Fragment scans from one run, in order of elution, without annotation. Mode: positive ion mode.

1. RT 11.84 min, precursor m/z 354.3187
mz = np.array([95.0164, 331.3028, 131.0889, 117.0734, 93.0372, 313.2922, 79.0217, 75.0267, 77.0061, 135.0833, 354.3225, 107.0531, 97.1020, 83.0865, 145.1050, 99.0633, 96.9961, 121.0687, 147.0845, 149.1003, 103.0762, 81.0012, 295.2824, 163.1155, 111.1175, 85.1021, 118.0325, 113.0786])
h = np.array([999, 600, 568, 560, 505, 436, 351, 335, 308, 125, 92, 88, 86, 84, 83, 77, 76, 75, 74, 65, 63, 53, 50, 49, 49, 49, 49, 47])

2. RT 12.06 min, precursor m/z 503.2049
mz = np.array([291.1413, 235.0788, 387.0851, 179.0162, 365.2152, 309.1518, 331.0225, 263.1465, 253.0902, 259.1695, 207.0846])
h = np.array([999, 818, 552, 203, 150, 138, 122, 77, 42, 35, 32])

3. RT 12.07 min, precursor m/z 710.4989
mz = np.array([469.2950, 647.4206, 587.3740, 475.2486, 369.2425, 559.3788, 447.2535, 531.3102, 419.1860, 233.1532, 503.3159, 535.2985, 591.3571, 429.2425, 391.1902, 661.4423, 457.2382, 373.1797, 479.2354, 335.1286, 485.3067, 396.2276, 401.1729, 375.1968, 401.2535, 317.1172, 457.3034, 363.1254])
h = np.array([999, 382, 299, 292, 282, 255, 249, 227, 186, 156, 139, 106, 102, 99, 95, 89, 89, 87, 82, 81, 80, 74, 53, 52, 51, 50, 43, 43])

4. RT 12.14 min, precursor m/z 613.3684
mz = np.array([371.1076, 299.0616, 300.0621, 356.0703, 235.0786, 257.1534, 225.0428, 223.0633, 355.0699, 291.1411, 315.0448, 224.0641, 226.0432, 91.0579, 173.0961, 285.0095, 286.0096, 281.0507, 201.0910, 282.0515, 298.0830, 297.0823, 227.0220, 283.0302, 389.1179, 181.1010, 374.0808, 284.0309])
h = np.array([999, 599, 556, 362, 317, 302, 267, 248, 242, 185, 153, 142, 140, 124, 114, 107, 101, 99, 93, 87, 78, 71, 61, 52, 48, 43, 43, 39])

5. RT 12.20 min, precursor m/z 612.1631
mz = np.array([299.0616, 355.0698, 223.0636, 225.0428, 281.0509, 285.0096, 297.0823, 91.0579, 227.0221, 283.0302, 373.0807, 268.9781, 371.1013])
h = np.array([999, 513, 366, 305, 162, 159, 139, 125, 74, 69, 60, 35, 32])

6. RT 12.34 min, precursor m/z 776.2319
mz = np.array([355.0699, 299.0616, 91.0579, 285.0095, 359.0285, 223.0637, 167.0555, 371.1017, 225.0430, 429.0883, 149.0449, 268.9785, 281.0504, 373.0811, 303.0206, 297.0825, 341.0178, 227.0218, 342.9965, 283.0316, 239.0947, 344.9765, 415.0381, 324.9857, 445.1198, 93.0371, 267.0002])
h = np.array([999, 923, 711, 626, 594, 330, 283, 277, 275, 252, 218, 165, 129, 115, 97, 89, 82, 81, 80, 73, 72, 59, 53, 47, 47, 37, 30])

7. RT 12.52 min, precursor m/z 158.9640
mz = np.array([90.9772, 136.0508, 132.0558, 118.0402])
h = np.array([999, 45, 45, 36])

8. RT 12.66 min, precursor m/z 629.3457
mz = np.array([291.1413, 235.0788, 387.0848, 365.2147, 331.0222, 309.1519, 179.0161, 274.9608, 263.1455])
h = np.array([999, 740, 739, 426, 207, 148, 118, 34, 30])

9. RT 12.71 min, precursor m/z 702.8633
mz = np.array([226.9514, 158.9641, 90.9772, 362.9265, 430.9150, 294.9385])
h = np.array([999, 542, 403, 180, 42, 31])

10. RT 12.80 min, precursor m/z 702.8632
mz = np.array([226.9515, 158.9641, 90.9772, 362.9265, 430.9125, 294.9383])
h = np.array([999, 458, 391, 189, 53, 37])

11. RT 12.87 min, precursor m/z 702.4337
mz = np.array([702.4341, 226.9515, 158.9641, 90.9772, 362.9264, 294.9409, 430.9146])
h = np.array([999, 598, 296, 246, 117, 27, 24])

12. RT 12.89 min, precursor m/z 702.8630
mz = np.array([226.9515, 158.9642, 90.9772, 362.9267, 294.9392, 430.9148])
h = np.array([999, 495, 420, 166, 46, 44])

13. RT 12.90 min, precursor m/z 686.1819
mz = np.array([355.0699, 299.0616, 285.0095, 223.0637, 225.0429, 91.0579, 371.1012, 359.0284, 281.0508, 429.0885, 268.9782, 373.0806, 227.0221, 297.0826, 283.0304, 303.0201, 167.0554])
h = np.array([999, 916, 487, 463, 458, 414, 174, 155, 132, 123, 115, 110, 105, 85, 77, 76, 47])

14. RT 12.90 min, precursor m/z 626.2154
mz = np.array([355.0698, 299.0616, 285.0096, 91.0579, 223.0636, 225.0428, 359.0284, 371.1012, 268.9782, 429.0885, 281.0509, 167.0555, 373.0803, 303.0201, 227.0221, 149.0449, 283.0302, 297.0825, 341.0176, 445.1198, 266.9986, 114.0737, 342.9968])
h = np.array([999, 716, 655, 620, 469, 388, 361, 266, 161, 137, 124, 111, 110, 93, 93, 90, 69, 63, 46, 33, 32, 32, 32])

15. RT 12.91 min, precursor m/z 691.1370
mz = np.array([691.1375, 301.0598, 91.0578, 358.0692, 302.0596, 357.0675, 359.0652, 287.0049, 356.0736, 300.0624, 225.0620, 303.0571, 360.0693, 223.0647, 93.0548, 227.0414, 288.0081, 224.0649, 225.0431, 226.0430, 286.0098, 228.0415, 299.0606, 376.0781, 305.0180, 226.0641, 227.0214, 285.0100])
h = np.array([999, 166, 131, 108, 99, 90, 86, 81, 81, 71, 64, 60, 54, 53, 52, 50, 48, 46, 44, 42, 36, 34, 30, 24, 22, 22, 21, 20])

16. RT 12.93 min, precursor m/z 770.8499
mz = np.array([226.9514, 158.9642, 90.9771, 362.9271, 430.9133, 294.9395])
h = np.array([999, 472, 313, 193, 100, 34])

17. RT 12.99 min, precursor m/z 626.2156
mz = np.array([355.0699, 299.0616, 91.0579, 285.0096, 223.0637, 359.0285, 225.0429, 371.1013, 268.9783, 429.0889, 167.0555, 281.0510, 373.0808, 303.0202, 149.0449, 227.0221, 297.0824, 283.0306, 341.0171, 445.1205, 342.9976, 114.0739])
h = np.array([999, 699, 608, 599, 461, 385, 369, 261, 149, 136, 114, 110, 105, 100, 86, 77, 62, 54, 42, 37, 32, 32])

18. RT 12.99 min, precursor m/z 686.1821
mz = np.array([299.0618, 355.0700, 223.0637, 225.0430, 285.0096, 91.0579, 359.0284, 281.0509, 429.0884, 371.1012, 297.0824, 227.0221, 283.0305, 373.0807, 268.9786, 303.0204, 149.0448, 167.0556])
h = np.array([999, 791, 424, 414, 307, 272, 147, 143, 115, 103, 97, 96, 96, 95, 78, 50, 32, 31])

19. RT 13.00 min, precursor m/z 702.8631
mz = np.array([226.9515, 158.9641, 90.9772, 362.9269, 430.9128, 294.9388])
h = np.array([999, 501, 407, 162, 61, 33])

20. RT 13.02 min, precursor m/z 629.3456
mz = np.array([291.1413, 235.0788, 387.0849, 365.2145, 331.0222, 179.0162, 309.1518, 263.1462, 274.9597])
h = np.array([999, 795, 681, 369, 202, 148, 147, 41, 36])

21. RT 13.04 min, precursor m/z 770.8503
mz = np.array([226.9514, 158.9642, 90.9772, 362.9261, 430.9133, 294.9392])
h = np.array([999, 463, 346, 175, 74, 30])

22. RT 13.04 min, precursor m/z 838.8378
mz = np.array([226.9514, 158.9641, 362.9259, 90.9771, 430.9142, 294.9387])
h = np.array([999, 388, 263, 221, 214, 54])

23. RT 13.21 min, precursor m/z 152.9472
mz = np.array([111.9687, 89.0025, 117.9598, 98.0078, 100.0148, 129.9790, 88.9529, 135.9702, 88.0049, 140.9758, 112.0182, 130.0167, 115.9644, 101.0118, 102.0226, 97.0100, 118.9676, 133.9746, 79.9972, 147.9673])
h = np.array([999, 983, 435, 423, 247, 215, 200, 198, 191, 123, 119, 97, 94, 69, 64, 62, 59, 46, 38, 32])

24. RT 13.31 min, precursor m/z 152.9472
mz = np.array([89.0025, 111.9687, 117.9599, 98.0079, 135.9704, 129.9792, 88.9530, 100.0150, 130.0165, 88.0048, 140.9753, 112.0184, 102.0225, 101.0112, 79.9973, 115.9644, 97.0103, 118.9674, 107.0017, 84.0122])
h = np.array([999, 906, 502, 338, 249, 249, 161, 155, 140, 133, 132, 118, 105, 95, 94, 79, 61, 50, 45, 35])

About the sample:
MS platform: Q Exactive
Sample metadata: run type: blank; method: positive mode
Study: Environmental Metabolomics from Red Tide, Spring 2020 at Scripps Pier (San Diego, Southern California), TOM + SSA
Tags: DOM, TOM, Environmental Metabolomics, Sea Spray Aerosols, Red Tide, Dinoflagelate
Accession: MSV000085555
